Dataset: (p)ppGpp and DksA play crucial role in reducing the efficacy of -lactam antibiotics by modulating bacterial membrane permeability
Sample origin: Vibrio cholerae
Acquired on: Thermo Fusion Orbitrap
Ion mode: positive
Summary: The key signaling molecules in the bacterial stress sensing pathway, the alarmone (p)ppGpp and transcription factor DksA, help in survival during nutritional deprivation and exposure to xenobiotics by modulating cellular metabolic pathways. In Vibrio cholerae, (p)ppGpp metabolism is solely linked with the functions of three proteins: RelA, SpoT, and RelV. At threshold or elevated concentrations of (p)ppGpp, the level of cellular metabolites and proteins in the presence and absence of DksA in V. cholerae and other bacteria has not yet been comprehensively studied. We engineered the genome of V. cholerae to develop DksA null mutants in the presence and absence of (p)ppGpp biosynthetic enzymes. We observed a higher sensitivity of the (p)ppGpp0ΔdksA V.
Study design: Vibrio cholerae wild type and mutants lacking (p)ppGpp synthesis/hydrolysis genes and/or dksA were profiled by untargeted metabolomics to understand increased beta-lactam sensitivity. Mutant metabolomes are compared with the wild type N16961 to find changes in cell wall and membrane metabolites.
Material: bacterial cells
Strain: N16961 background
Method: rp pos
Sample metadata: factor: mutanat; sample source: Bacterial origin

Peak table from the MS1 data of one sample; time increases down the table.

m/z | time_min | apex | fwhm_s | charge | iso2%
341.2666 | 5.63 | 4.1e3 | 20 | - | -
617.1971 | 5.63 | 3.7e3 | 34 | - | -
196.0040 | 5.66 | 2.9e4 | 11 | - | -
231.0435 | 5.66 | 2.4e4 | 7 | - | -
332.1817 | 5.66 | 2.0e4 | 11 | - | -
392.1850 | 5.66 | 1.3e4 | 9 | - | -
376.1715 | 5.66 | 1.1e4 | 5 | - | -
253.0254 | 5.66 | 8.9e3 | 9 | - | -
222.1489 | 5.66 | 5.9e3 | 11 | - | -
173.0789 | 5.66 | 5.1e3 | 62 | - | -
282.2793 | 5.66 | 4.6e3 | 30 | - | -
118.0500 | 5.66 | 4.4e3 | 27 | - | -
171.0628 | 5.69 | 1.7e4 | 20 | - | -
113.0598 | 5.69 | 1.4e4 | 452 | - | -
149.0809 | 5.69 | 5.8e3 | 20 | - | -
241.2049 | 5.69 | 5.7e3 | 34 | - | -
167.0684 | 5.69 | 3.8e3 | 20 | - | -
710.3526 | 5.72 | 3.6e4 | 5 | 2 | -
269.2115 | 5.72 | 1.4e4 | 179 | - | -
256.2353 | 5.72 | 8.8e3 | 307 | - | -
109.0649 | 5.72 | 7.8e3 | 316 | - | -
225.1962 | 5.72 | 5.4e3 | 83 | - | -
197.1159 | 5.72 | 3.5e3 | 23 | - | -
383.1943 | 5.75 | 3.6e4 | 7 | - | -
307.6973 | 5.75 | 2.2e4 | 5 | - | -
390.1872 | 5.75 | 2.1e4 | 7 | - | -
505.2407 | 5.75 | 1.7e4 | 7 | - | -
213.1486 | 5.75 | 6.4e3 | 123 | - | -
179.1431 | 5.75 | 6.4e3 | 89 | - | -
125.1326 | 5.75 | 5.3e3 | 149 | - | -
376.2596 | 5.75 | 3.8e3 | 20 | - | -
160.0969 | 5.75 | 3.7e3 | 23 | - | -
289.2374 | 5.75 | 3.3e3 | 21 | - | -
792.0806 | 5.78 | 2.8e4 | 9 | - | -
529.2656 | 5.78 | 1.1e4 | 9 | 3 | -
343.1982 | 5.78 | 1.0e4 | 12 | - | -
814.0626 | 5.78 | 5.7e3 | 7 | - | -
179.1056 | 5.78 | 3.2e3 | 16 | - | -
162.9914 | 5.81 | 2.8e4 | 7 | - | -
417.2347 | 5.81 | 1.3e4 | 13 | - | -
334.1974 | 5.81 | 8.4e3 | 9 | - | -
256.0928 | 5.81 | 6.3e3 | 13 | - | -
225.1851 | 5.81 | 6.0e3 | 105 | - | -
165.1387 | 5.81 | 5.5e3 | 34 | - | -
118.0945 | 5.81 | 3.7e3 | 7 | - | -
314.2075 | 5.83 | 3.7e4 | 7 | - | -
474.2561 | 5.83 | 2.8e4 | 9 | - | -
302.2076 | 5.83 | 2.6e4 | 5 | - | -
359.2655 | 5.83 | 2.2e4 | 7 | - | -
198.9849 | 5.83 | 2.1e4 | 181 | - | -
180.1363 | 5.83 | 1.7e4 | 5 | - | -
141.0910 | 5.83 | 1.3e4 | 85 | - | -
130.9653 | 5.83 | 1.1e4 | 130 | - | -
588.2991 | 5.83 | 9.4e3 | 7 | - | -
203.0163 | 5.83 | 8.6e3 | 115 | - | -
72.0445 | 5.83 | 8.1e3 | 381 | - | -
72.0809 | 5.83 | 6.3e3 | 14 | - | -
335.8807 | 5.83 | 4.2e3 | 20 | - | -
229.0684 | 5.83 | 4.1e3 | 7 | - | -
371.7183 | 5.86 | 3.4e4 | 7 | - | -
153.0339 | 5.86 | 2.0e4 | 177 | - | -
460.2403 | 5.86 | 1.8e4 | 7 | - | -
567.3133 | 5.86 | 1.1e4 | 7 | - | -
286.1762 | 5.86 | 8.5e3 | 11 | - | -
161.0961 | 5.86 | 4.8e3 | 48 | - | -
357.0669 | 5.86 | 4.5e3 | 12 | - | -
345.1950 | 5.86 | 3.1e3 | 16 | - | -
102.0915 | 5.89 | 2.1e4 | 325 | - | -
473.2721 | 5.89 | 1.8e4 | 7 | - | -
70.9806 | 5.89 | 4.5e3 | 55 | - | -
165.1638 | 5.89 | 3.8e3 | 16 | - | -
180.1019 | 5.92 | 1.5e4 | 5 | - | -
130.1591 | 5.92 | 1.2e4 | 25 | - | -
126.0551 | 5.92 | 5.7e3 | 23 | - | -
253.2527 | 5.92 | 4.2e3 | 21 | - | -
241.1799 | 5.92 | 4.1e3 | 43 | - | -
311.2557 | 5.92 | 4.0e3 | 20 | - | -
149.0962 | 5.92 | 4.0e3 | 55 | - | -
222.1126 | 5.92 | 3.4e3 | 16 | - | -
207.1744 | 5.95 | 3.4e4 | 523 | - | -
185.0808 | 5.95 | 2.9e4 | 11 | - | -
165.0909 | 5.95 | 1.7e4 | 7 | - | -
360.2131 | 5.95 | 1.5e4 | 7 | - | -
257.1359 | 5.95 | 5.0e3 | 23 | - | -
237.0793 | 5.98 | 3.1e4 | 264 | - | -
431.2502 | 5.98 | 1.2e4 | 16 | - | -
279.2725 | 5.98 | 4.6e3 | 60 | - | -
163.1482 | 5.98 | 4.3e3 | 87 | - | -
169.0472 | 5.98 | 4.0e3 | 12 | - | -
168.0079 | 5.98 | 4.0e3 | 20 | - | -
278.1834 | 5.98 | 3.4e3 | 21 | - | -
344.1817 | 6.01 | 7.8e3 | 11 | - | -
195.1226 | 6.01 | 7.3e3 | 39 | - | -
532.2979 | 6.01 | 6.2e3 | 7 | - | -
81.0530 | 6.01 | 5.6e3 | 34 | - | -
241.2047 | 6.01 | 5.4e3 | 9 | - | -
153.0069 | 6.01 | 5.3e3 | 25 | - | -
237.1852 | 6.01 | 4.9e3 | 14 | - | -
137.0594 | 6.01 | 4.1e3 | 16 | - | -
181.0020 | 6.01 | 3.8e3 | 20 | - | -
207.0628 | 6.04 | 3.2e4 | 16 | - | -
445.2533 | 6.04 | 3.1e4 | 5 | 2 | -
455.4073 | 6.04 | 8.5e3 | 174 | - | -
281.2477 | 6.04 | 4.1e3 | 27 | - | -
243.1956 | 6.04 | 4.1e3 | 12 | - | -
185.0808 | 6.07 | 3.7e4 | 9 | - | -
551.2807 | 6.07 | 1.3e4 | 5 | - | -
255.1721 | 6.07 | 1.0e4 | 135 | - | -
374.2288 | 6.07 | 8.0e3 | 9 | - | -
382.1611 | 6.07 | 7.4e3 | 11 | - | -
214.0897 | 6.07 | 5.8e3 | 94 | - | -
227.1755 | 6.07 | 5.1e3 | 12 | - | -
115.0378 | 6.07 | 3.3e3 | 14 | - | -
368.1793 | 6.10 | 3.9e4 | 5 | - | -
665.3233 | 6.10 | 3.0e4 | 5 | 2 | -
283.1752 | 6.10 | 2.7e4 | 7 | - | -
516.2667 | 6.10 | 2.0e4 | 5 | - | -
217.1071 | 6.10 | 7.9e3 | 128 | - | -
247.2268 | 6.10 | 6.6e3 | 387 | - | -
128.1071 | 6.10 | 3.9e3 | 37 | - | -
431.0860 | 6.10 | 3.8e3 | 16 | - | -
215.0663 | 6.10 | 3.3e3 | 16 | - | -
162.9914 | 6.13 | 3.2e4 | 41 | - | -
487.2695 | 6.13 | 1.9e4 | 7 | - | -
487.7614 | 6.13 | 1.1e4 | 7 | - | -
171.1016 | 6.13 | 7.4e3 | 55 | - | -
265.2527 | 6.13 | 5.3e3 | 89 | - | -
239.0890 | 6.13 | 4.3e3 | 11 | - | -
491.7458 | 6.16 | 1.2e4 | 7 | 2 | -
205.0860 | 6.16 | 1.2e4 | 193 | - | -
512.2709 | 6.16 | 9.0e3 | 16 | 3 | -
171.1744 | 6.16 | 6.3e3 | 50 | - | -
187.0965 | 6.16 | 5.8e3 | 57 | - | -
223.0947 | 6.16 | 5.4e3 | 18 | - | -
139.0503 | 6.16 | 4.2e3 | 59 | - | -
201.1121 | 6.16 | 3.5e3 | 11 | - | -
183.1016 | 6.19 | 9.1e3 | 62 | - | -
114.0551 | 6.19 | 7.9e3 | 80 | - | -
358.1974 | 6.19 | 7.2e3 | 9 | - | -
249.1851 | 6.19 | 6.0e3 | 62 | - | -
123.0034 | 6.19 | 5.6e3 | 36 | - | -
280.0968 | 6.19 | 5.3e3 | 44 | - | -
255.2683 | 6.19 | 4.0e3 | 30 | - | -
430.0886 | 6.19 | 3.7e3 | 18 | - | -
401.2192 | 6.22 | 1.7e4 | 12 | 3 | -
138.0550 | 6.22 | 1.6e4 | 25 | - | -
259.2268 | 6.22 | 7.8e3 | 211 | - | -
294.1370 | 6.22 | 6.5e3 | 11 | - | -
215.0890 | 6.25 | 9.7e3 | 9 | - | -
368.0826 | 6.25 | 8.2e3 | 7 | - | -
227.2370 | 6.25 | 4.3e3 | 52 | - | -
243.2319 | 6.25 | 4.2e3 | 21 | - | -
189.0158 | 6.28 | 3.3e4 | 5 | - | -
143.1067 | 6.28 | 3.0e4 | 514 | - | -
456.2818 | 6.28 | 2.0e4 | 7 | - | -
181.0288 | 6.28 | 1.5e4 | 167 | - | -
373.0378 | 6.28 | 1.4e4 | 7 | - | -
435.2458 | 6.28 | 7.7e3 | 11 | - | -
465.7030 | 6.28 | 7.5e3 | 9 | - | -
135.0233 | 6.28 | 7.5e3 | 202 | - | -
86.0602 | 6.28 | 6.9e3 | 181 | - | -
134.0380 | 6.28 | 4.8e3 | 28 | - | -
115.0384 | 6.28 | 3.8e3 | 11 | - | -
123.0442 | 6.28 | 3.4e3 | 16 | - | -
617.1961 | 6.28 | 2.8e3 | 12 | - | -
417.2344 | 6.31 | 2.5e4 | 7 | - | -
338.6887 | 6.31 | 1.5e4 | 9 | - | -
747.3408 | 6.31 | 1.5e4 | 5 | - | -
387.2239 | 6.31 | 1.2e4 | 7 | - | -
550.2002 | 6.31 | 1.1e4 | 9 | - | -
426.5667 | 6.31 | 9.6e3 | 14 | - | -
271.1709 | 6.31 | 8.8e3 | 9 | - | -
131.0703 | 6.31 | 4.7e3 | 35 | - | -
229.1799 | 6.31 | 4.2e3 | 28 | - | -
158.0965 | 6.31 | 4.2e3 | 18 | - | -
389.2396 | 6.34 | 2.3e4 | 5 | - | -
710.3039 | 6.34 | 1.3e4 | 7 | - | -
639.3467 | 6.34 | 5.7e3 | 9 | - | -
306.2429 | 6.34 | 4.9e3 | 67 | - | -
118.0945 | 6.34 | 4.5e3 | 30 | - | -
150.0059 | 6.34 | 4.3e3 | 14 | - | -
118.0500 | 6.34 | 4.2e3 | 18 | - | -
206.0668 | 6.34 | 4.1e3 | 7 | - | -
136.0757 | 6.34 | 3.8e3 | 28 | - | -
81.0172 | 6.34 | 3.8e3 | 28 | - | -
305.2516 | 6.34 | 3.0e3 | 18 | - | -
429.2709 | 6.37 | 7.3e3 | 12 | - | -
128.0707 | 6.37 | 6.9e3 | 174 | - | -
169.0472 | 6.37 | 5.5e3 | 21 | - | -
502.2871 | 6.40 | 3.1e4 | 7 | - | -
393.0834 | 6.40 | 7.9e3 | 213 | - | -
108.0809 | 6.40 | 5.0e3 | 39 | - | -
467.1022 | 6.43 | 2.5e4 | 325 | - | -
365.7084 | 6.43 | 1.7e4 | 7 | - | -
508.2748 | 6.43 | 7.3e3 | 9 | - | -
159.1380 | 6.43 | 5.8e3 | 91 | - | -
375.0952 | 6.43 | 5.3e3 | 11 | - | -
173.0799 | 6.43 | 5.2e3 | 48 | - | -
77.0599 | 6.43 | 5.0e3 | 71 | - | -
235.2461 | 6.43 | 4.3e3 | 25 | - | -
